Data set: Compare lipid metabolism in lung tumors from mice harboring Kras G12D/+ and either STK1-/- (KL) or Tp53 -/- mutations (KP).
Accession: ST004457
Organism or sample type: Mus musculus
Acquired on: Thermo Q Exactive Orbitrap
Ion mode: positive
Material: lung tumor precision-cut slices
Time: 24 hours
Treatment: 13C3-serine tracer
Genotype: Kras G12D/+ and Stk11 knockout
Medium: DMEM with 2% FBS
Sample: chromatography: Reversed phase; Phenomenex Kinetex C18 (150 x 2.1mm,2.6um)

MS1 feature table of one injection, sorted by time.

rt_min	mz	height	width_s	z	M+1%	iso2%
10.87	729.505	1.4e6	7	-	-	-
10.87	1527.047	1.3e6	4	1	92	56
10.87	826.595	1.2e6	7	-	-	-
10.87	828.537	1.1e6	16	-	-	-
10.87	761.543	1.1e6	5	1	46	-
10.87	792.516	1.0e6	7	1	50	-
10.87	783.547	1.0e6	4	-	-	-
10.87	844.614	8.4e5	6	1	51	-
10.87	807.568	8.0e5	6	-	-	-
10.87	808.584	7.0e5	8	1	71	-
10.87	850.595	6.4e5	14	-	-	-
10.87	1515.027	6.1e5	4	-	-	-
10.88	862.551	3.6e6	12	1	29	-
10.88	785.543	2.8e6	5	1	41	13
10.88	510.488	1.6e6	5	-	-	-
10.88	778.558	6.6e5	9	-	-	-
10.89	811.521	3.1e6	13	-	-	-
10.89	806.532	1.6e6	5	1	68	-
10.89	768.516	1.4e6	6	1	68	-
10.89	854.771	1.3e6	14	-	-	-
10.89	1355.978	7.3e5	5	-	-	-
10.89	785.472	7.2e5	10	-	-	-
10.90	809.515	2.5e6	14	-	-	-
10.90	910.579	1.6e6	5	1	59	-
10.90	907.530	1.5e6	6	1	36	-
10.90	862.624	1.4e6	6	1	57	-
10.90	744.517	1.0e6	5	1	61	-
10.90	827.598	6.3e5	7	-	-	-
10.91	784.511	5.7e6	15	-	-	-
10.91	885.808	1.9e6	9	-	-	-
10.91	888.558	1.1e6	6	-	-	-
10.91	665.605	8.4e5	8	-	-	-
10.91	762.517	7.4e5	11	-	-	-
10.91	651.524	7.0e5	5	-	-	-
10.92	973.788	3.9e6	35	-	-	-
10.92	800.522	3.2e6	5	1	50	14
10.92	1244.784	1.6e6	4	1	68	29
10.92	1024.677	1.5e6	5	1	69	-
10.92	848.579	1.0e6	6	1	76	-
10.92	860.608	7.8e5	6	-	-	-
10.93	668.633	2.9e6	30	1	49	-
10.93	760.511	2.6e6	15	-	-	-
10.93	566.417	1.8e6	5	1	35	-
10.93	782.531	1.4e6	4	1	70	-
10.93	758.532	1.3e6	6	1	51	-
10.93	905.791	6.6e5	9	-	-	-
10.94	838.558	7.1e6	5	1	56	-
10.94	870.754	3.8e6	46	1	61	-
10.94	878.798	3.8e6	39	-	-	-
10.94	808.511	3.5e6	16	-	-	-
10.94	612.592	3.4e6	17	1	40	-
10.94	880.774	2.6e6	48	-	-	-
10.94	763.522	2.2e6	15	-	-	-
10.94	855.775	1.5e6	9	-	-	-
10.94	1249.738	1.3e6	5	1	66	35
10.94	634.480	7.0e6	5	1	44	8
10.94	879.578	4.4e6	12	1	30	9
10.94	821.532	2.6e6	5	1	54	-
10.94	873.764	2.3e6	27	-	-	-
10.94	797.732	2.3e6	41	-	-	-
10.94	757.574	1.9e6	5	1	47	-
10.94	857.781	1.7e6	33	1	60	-
10.94	735.516	1.7e6	5	1	43	-
10.94	852.765	1.3e6	11	-	-	-
10.94	794.722	1.3e6	19	-	-	-
10.94	1209.746	1.0e6	8	1	92	38
10.94	842.590	8.0e5	8	-	-	-
10.94	864.558	7.3e5	7	-	-	-
10.95	714.505	2.7e6	5	1	53	-
10.95	752.542	2.5e6	5	1	73	-
10.95	932.844	1.0e6	10	-	-	-
10.96	776.522	4.3e6	6	1	51	13
10.96	930.790	3.1e6	40	-	-	-
10.96	824.580	2.2e6	6	1	65	-
10.96	1545.045	2.0e6	4	1	104	69
10.97	819.514	3.9e6	5	1	47	-
10.97	713.511	3.3e6	5	-	-	-
10.97	749.531	3.0e6	4	1	38	13
10.97	731.521	2.2e6	5	1	47	-
10.97	834.527	1.9e6	13	-	-	-
10.97	691.509	1.5e6	13	-	-	-
10.97	1594.056	1.5e6	4	1	102	54
10.97	1569.043	1.1e6	5	-	-	-
10.97	1658.071	9.5e5	6	1	79	46
10.98	1570.056	2.3e6	4	1	94	48
10.98	679.706	1.6e6	4	1	53	-
10.98	705.553	1.5e6	5	1	54	-
10.98	929.593	1.2e6	8	-	-	-
10.99	912.567	8.5e5	5	-	-	-
10.99	897.547	7.3e5	4	1	57	-
10.99	512.503	6.6e5	9	-	-	-
11.00	690.506	2.9e6	14	-	-	-
11.00	1425.016	2.0e6	6	1	92	-
11.00	801.583	1.2e6	8	-	-	-
11.00	828.559	9.6e5	5	1	35	-
11.01	1475.031	5.6e6	4	1	77	37
11.01	1451.031	5.2e6	5	1	66	44
11.01	928.590	2.3e6	8	-	-	-
11.01	811.530	2.1e6	7	-	-	-
11.01	1449.023	9.3e5	9	-	-	-
11.01	1666.077	6.2e5	3	1	93	-
11.01	914.574	1.3e6	5	1	54	-
11.01	811.558	7.5e5	5	-	-	-
11.01	866.574	7.4e5	5	-	-	-
11.02	886.579	5.0e6	5	1	58	-
11.02	1459.040	1.4e6	4	-	-	-
11.02	1458.037	9.5e5	3	-	-	-
11.02	794.531	7.3e5	5	-	-	-
11.02	686.511	6.4e5	6	-	-	-
11.03	613.518	4.4e6	9	-	-	-
11.03	873.547	2.1e6	5	1	57	18
11.03	911.564	1.3e6	7	-	-	-
11.03	891.535	1.3e6	5	-	-	-
11.03	1406.022	9.6e5	4	1	60	-
11.03	1430.021	7.6e5	2	1	95	-
11.03	1643.082	7.5e5	4	1	60	-
11.03	1548.059	7.2e5	7	-	-	-
11.03	808.547	6.4e5	4	-	-	-
11.04	855.652	3.8e6	5	1	53	20
11.04	810.527	3.1e6	15	-	-	-
11.04	890.574	2.9e6	5	1	59	-
11.04	764.524	8.3e5	14	-	-	-
11.05	820.548	4.5e6	5	1	59	-
11.05	867.535	9.9e5	6	1	48	-
11.05	561.524	8.3e5	5	-	-	-
11.05	1523.054	6.6e5	3	-	-	-
11.06	1496.041	1.0e6	4	1	94	-
11.07	748.547	5.0e6	12	1	55	-
11.07	1081.698	1.9e6	5	1	60	28
11.07	696.474	1.9e6	4	1	54	-
11.07	862.579	1.8e6	5	1	45	-
11.07	1592.063	1.2e6	3	1	71	-
11.07	825.647	1.1e6	7	1	46	-
11.08	1463.053	9.5e5	3	1	81	-
11.08	1470.023	8.9e5	4	1	111	-
11.08	876.576	8.7e5	5	-	-	-
11.08	912.836	6.8e5	17	-	-	-
11.08	1446.026	4.9e6	4	1	112	49
11.08	745.498	4.7e6	5	1	50	-
11.08	1065.704	2.2e6	5	1	58	33
11.08	637.518	1.8e6	5	1	52	-
11.08	1568.064	1.6e6	4	1	61	-
11.08	618.226	9.6e5	5	-	-	-
11.08	1468.008	6.9e5	4	1	83	-
11.09	772.548	5.5e6	5	1	46	-
11.09	840.574	5.2e6	6	1	47	-
11.09	793.548	3.1e6	5	1	52	-
11.09	1560.058	2.2e6	4	1	91	53
11.09	649.401	1.6e6	4	1	61	-
11.09	826.558	1.6e6	4	1	43	-
11.09	811.531	1.5e6	7	1	26	-
11.09	636.459	1.3e6	5	-	-	-
11.09	909.807	8.9e5	5	-	-	-
11.09	949.699	8.5e5	4	1	49	-
11.09	554.287	7.2e5	4	-	-	-
11.10	805.537	6.5e6	5	-	-	-
11.10	854.554	5.4e6	16	1	52	-
11.10	802.537	4.9e6	7	1	46	-
11.10	776.579	4.2e6	5	1	40	11
11.10	823.548	4.2e6	5	1	46	12
11.10	787.526	4.0e6	6	1	33	-
11.10	757.537	2.4e6	9	-	-	-
11.10	1424.069	1.6e6	4	1	78	-
11.10	852.575	1.5e6	5	-	-	-
11.10	874.767	1.2e6	7	-	-	-
11.10	536.277	1.2e6	5	-	-	-
11.10	736.548	7.2e5	5	-	-	-
11.10	664.491	6.7e5	9	-	-	-
11.11	614.522	2.1e6	10	-	-	-
11.11	709.608	1.5e6	4	-	-	-
11.11	785.532	9.6e5	5	-	-	-
11.11	635.539	8.3e5	5	-	-	-
11.11	718.528	6.3e5	9	-	-	-
11.12	761.532	2.2e6	4	-	-	-
11.12	1033.733	2.1e6	5	1	62	22
11.12	802.558	2.0e6	5	1	52	-
11.12	790.538	1.9e6	5	1	51	-
11.12	895.569	9.6e5	5	1	69	-
11.12	607.508	8.6e5	6	-	-	-
11.13	778.558	4.0e6	4	1	37	-
11.13	769.548	3.0e6	4	1	50	-
11.13	739.526	2.4e6	8	-	-	-
11.13	723.539	2.4e6	4	1	38	-
11.13	799.548	2.3e6	4	1	61	-
11.13	736.584	1.6e6	5	1	48	-
11.13	530.287	9.2e5	4	-	-	-
11.13	568.303	7.4e5	5	-	-	-
11.13	975.821	6.9e5	19	-	-	-
11.14	1024.677	4.7e6	5	1	51	28
11.14	775.548	2.1e6	8	-	-	-
11.14	717.525	2.1e6	8	-	-	-
11.14	512.277	1.7e6	4	1	36	-
11.14	888.594	1.6e6	6	1	49	-
11.14	758.541	1.3e6	8	-	-	-
11.14	639.534	1.0e6	3	1	43	-
11.14	1382.022	8.4e5	5	-	-	-
11.14	1502.051	7.5e5	2	-	-	-
11.14	1595.082	6.5e5	3	-	-	-
11.14	1548.068	6.5e5	7	-	-	-
11.15	1472.042	3.1e6	4	1	81	32
11.15	1229.772	2.5e6	5	1	67	32
11.15	1405.074	6.6e5	5	1	74	-
11.15	659.511	2.1e6	4	1	37	-
11.15	1586.074	1.8e6	4	1	69	58
11.15	1620.094	1.4e6	4	1	90	45
11.15	786.528	1.1e6	15	-	-	-
11.15	583.508	1.0e6	5	1	44	-
11.15	1529.069	7.4e5	6	-	-	-
11.16	1427.032	3.0e6	5	1	77	42
11.16	1450.085	2.4e6	5	1	73	43
11.16	544.303	1.2e6	6	-	-	-
11.16	866.590	8.4e5	8	-	-	-
11.16	731.520	7.9e5	6	-	-	-
11.16	741.526	7.0e5	11	-	-	-
11.16	1383.025	6.9e5	5	-	-	-
11.16	1497.045	6.7e5	5	-	-	-
11.17	698.557	9.7e5	6	-	-	-
11.17	1470.053	7.8e5	6	1	109	-
11.17	829.577	7.0e5	6	-	-	-
11.18	679.448	3.0e6	4	1	38	-
11.18	708.553	2.2e6	6	1	53	-
11.18	1430.034	7.8e5	6	-	-	-
11.18	838.595	7.6e5	8	-	-	-
11.18	1555.079	6.4e5	5	-	-	-
11.19	1515.085	4.6e6	4	1	93	43
11.19	713.510	9.7e5	5	-	-	-
11.19	784.584	9.4e5	7	-	-	-
11.20	769.568	4.4e6	6	1	18	-
11.20	721.585	2.6e6	6	1	45	20
11.20	752.541	2.5e6	5	-	-	-
11.20	1520.039	2.2e6	5	1	79	-
11.20	802.595	8.6e5	13	-	-	-
11.20	897.622	8.3e5	4	-	-	-
11.20	615.534	6.5e5	5	-	-	-
11.20	746.532	6.4e5	6	-	-	-
11.21	1408.037	5.1e6	6	1	88	38
11.21	677.559	4.0e6	5	1	45	39
11.21	775.567	2.3e6	5	1	29	-
11.21	1612.088	1.4e6	8	-	-	-
11.21	828.575	1.0e6	6	-	-	-
11.21	1530.069	7.7e5	3	-	-	-
11.21	1511.059	7.0e5	6	1	90	-
11.21	1475.033	6.9e5	3	-	-	-
11.22	1660.089	3.0e6	3	1	98	-
11.22	565.519	1.3e6	4	-	-	-
11.22	736.490	1.2e6	4	1	45	-
11.22	538.519	7.4e5	6	-	-	-
11.22	770.532	6.5e5	6	-	-	-
11.22	662.475	2.8e6	6	-	-	-
11.22	814.595	1.5e6	6	1	36	-
11.22	809.563	9.1e5	13	-	-	-
11.23	774.564	3.9e6	7	-	-	-
11.23	1613.092	1.5e6	6	1	50	-
11.23	933.546	1.3e6	4	-	-	-
11.24	731.530	5.5e6	3	-	-	-
11.24	1636.089	4.8e6	4	1	104	63
11.24	1592.083	1.4e6	4	-	-	-
11.24	1653.114	1.2e6	4	-	-	-
11.25	1477.047	5.2e6	4	1	84	53
11.25	1528.066	9.2e5	8	-	-	-
11.25	663.479	9.1e5	6	-	-	-
11.25	795.562	8.3e5	7	1	48	-
11.25	760.548	7.6e5	4	-	-	-
11.25	783.552	7.3e5	8	-	-	-
11.26	1432.037	3.2e6	4	1	96	-
11.26	750.504	2.4e6	5	1	42	-
11.26	930.847	2.0e6	17	-	-	-
11.26	1615.078	1.3e6	6	1	106	-
11.26	583.323	1.3e6	6	-	-	-
11.26	872.760	1.0e6	38	-	-	-
11.26	1524.072	7.8e5	9	-	-	-
11.26	934.822	6.4e5	13	-	-	-
11.27	1456.037	2.6e6	4	1	79	-
11.27	1591.079	1.6e6	5	-	-	-
11.27	856.569	1.4e6	9	-	-	-
11.27	950.816	1.3e6	10	-	-	-
11.27	1791.147	1.1e6	6	1	148	93
11.27	827.662	1.0e6	6	1	64	-
11.27	932.797	8.9e5	6	-	-	-
11.27	877.558	8.2e5	5	-	-	-
11.27	710.511	8.0e5	7	-	-	-
11.27	974.818	7.7e5	28	1	65	-
11.27	764.579	7.0e5	6	-	-	-
11.27	1649.084	6.8e5	4	-	-	-
11.27	925.785	6.6e5	7	-	-	-
11.27	937.840	6.5e5	9	-	-	-
11.28	765.536	2.5e6	14	-	-	-
11.28	1750.121	2.1e6	4	1	121	69
11.28	953.831	1.2e6	30	-	-	-
11.28	908.804	7.4e5	14	-	-	-
11.29	1774.121	6.0e6	5	1	101	63
11.29	909.545	4.7e6	6	1	51	-
11.29	693.600	4.1e6	4	1	48	-
11.29	882.597	3.5e6	5	-	-	-
11.29	809.605	2.6e6	6	1	54	-
11.29	675.589	2.0e6	5	1	48	-
11.29	1663.107	1.6e6	7	1	63	27
11.29	905.819	1.6e6	6	-	-	-
11.29	735.572	9.7e5	17	-	-	-
11.29	1593.088	6.9e5	8	-	-	-
11.29	594.485	6.9e5	4	-	-	-
11.29	978.848	6.7e5	5	-	-	-
11.29	584.327	6.4e5	4	-	-	-
11.29	893.827	6.2e5	9	-	-	-
11.29	822.564	3.0e6	6	-	-	-
11.29	1617.091	1.3e6	8	-	-	-
11.29	1506.049	1.0e6	4	1	100	-
11.29	715.510	7.2e5	15	-	-	-
11.30	903.810	6.6e6	29	-	-	-
11.30	928.812	4.2e6	20	1	29	-
11.30	620.566	4.0e6	6	1	51	-
11.30	832.570	1.9e6	7	1	52	-
11.30	929.838	1.8e6	21	-	-	-
11.30	1503.063	1.6e6	13	1	105	-
11.30	800.519	1.3e6	5	-	-	-
11.30	794.553	1.0e6	4	-	-	-
11.30	839.802	7.1e5	8	-	-	-
11.30	1420.037	7.1e5	6	1	88	-
11.30	932.769	7.0e5	16	-	-	-
11.30	850.595	6.2e5	5	-	-	-
11.31	1482.052	1.3e6	5	-	-	-
11.31	649.401	1.3e6	4	1	51	-
11.31	712.527	1.3e6	5	1	43	-
11.31	805.575	9.9e5	4	-	-	-
11.31	955.840	8.6e5	18	-	-	-
11.31	1710.105	8.4e5	3	-	-	-
11.31	936.837	8.1e5	23	-	-	-
11.31	1675.096	7.6e5	5	1	78	-
11.31	1703.114	6.2e5	4	-	-	-
11.32	686.476	2.1e6	5	1	40	-
11.32	760.201	8.6e5	3	1	68	-
11.33	766.538	4.5e6	12	1	43	-
11.33	727.576	3.5e6	4	-	-	-
11.33	844.614	2.9e6	4	1	49	-
11.33	1662.101	1.8e6	9	-	-	-
11.33	1527.063	1.2e6	4	-	-	-
11.33	1026.693	1.1e6	5	-	-	-
11.33	1699.100	1.0e6	5	1	117	59
11.33	856.593	8.9e5	10	-	-	-
11.33	1533.072	6.6e5	5	-	-	-
11.34	1458.052	3.7e6	6	1	83	-
11.34	1434.051	2.7e6	11	1	101	-
11.34	1422.052	2.6e6	4	1	73	41
11.34	714.505	1.5e6	11	-	-	-
11.34	1618.097	1.4e6	7	1	62	-
11.34	932.844	1.3e6	19	-	-	-
11.34	1483.057	1.2e6	5	-	-	-
11.34	1723.099	1.0e6	5	1	137	89
11.34	1686.104	9.3e5	8	1	90	-
11.34	859.530	8.4e5	9	-	-	-
11.34	890.817	7.5e5	16	-	-	-
11.34	1579.084	7.3e5	4	-	-	-
11.34	688.528	7.1e5	4	-	-	-
11.34	845.529	6.8e5	5	-	-	-
11.35	1508.067	3.8e6	5	1	96	-
11.35	1553.078	2.5e6	5	1	108	60
11.35	1611.084	1.4e6	5	-	-	-
11.35	873.621	8.8e5	4	-	-	-
11.35	777.524	8.1e5	5	-	-	-
11.35	1491.062	6.7e5	3	-	-	-
11.35	1505.078	6.5e6	5	1	69	38
11.35	662.511	4.7e6	5	1	41	-
11.35	1529.079	4.7e6	5	1	92	45
11.35	1446.053	1.5e6	4	1	82	-
11.35	820.549	1.2e6	4	-	-	-
11.35	1550.087	1.1e6	4	1	71	61
11.35	1464.081	1.1e6	7	-	-	-
11.35	520.508	8.7e5	5	-	-	-
11.35	1028.700	7.8e5	3	-	-	-
11.35	1635.084	7.6e5	4	-	-	-
11.35	1027.697	7.4e5	4	-	-	-
11.35	896.600	7.0e5	2	-	-	-
11.35	1599.093	6.8e5	5	-	-	-
11.36	838.595	1.3e6	5	1	62	-
11.36	1613.089	1.1e6	4	1	67	-
11.36	1574.089	1.1e6	4	1	106	-
11.36	951.819	8.5e5	21	-	-	-
11.36	657.234	6.8e5	10	-	-	-
11.37	736.490	6.1e6	6	1	44	-
11.37	742.537	4.3e6	15	1	48	14
11.37	797.530	2.7e6	6	1	51	-
11.37	1587.083	1.5e6	4	1	90	59
11.37	821.532	1.2e6	6	1	76	-
11.37	858.524	1.0e6	10	-	-	-
11.37	1649.082	8.6e5	6	1	81	-
11.37	1566.075	7.0e5	6	-	-	-
11.37	935.779	7.0e5	12	-	-	-
11.38	1462.075	7.4e6	7	-	-	-
11.38	913.579	6.5e6	6	1	55	22
11.38	776.521	1.6e6	6	-	-	-
11.38	786.507	1.2e6	5	-	-	-
11.38	1544.081	7.3e5	7	-	-	-
11.38	838.798	6.6e5	16	-	-	-
11.38	865.796	6.2e5	15	-	-	-
11.38	770.532	6.1e5	8	-	-	-
11.39	813.573	2.5e6	5	1	44	-
11.39	736.585	1.8e6	6	-	-	-
11.39	795.583	1.1e6	9	-	-	-
11.39	1590.092	7.0e5	4	-	-	-
11.39	636.496	6.2e5	7	1	57	-
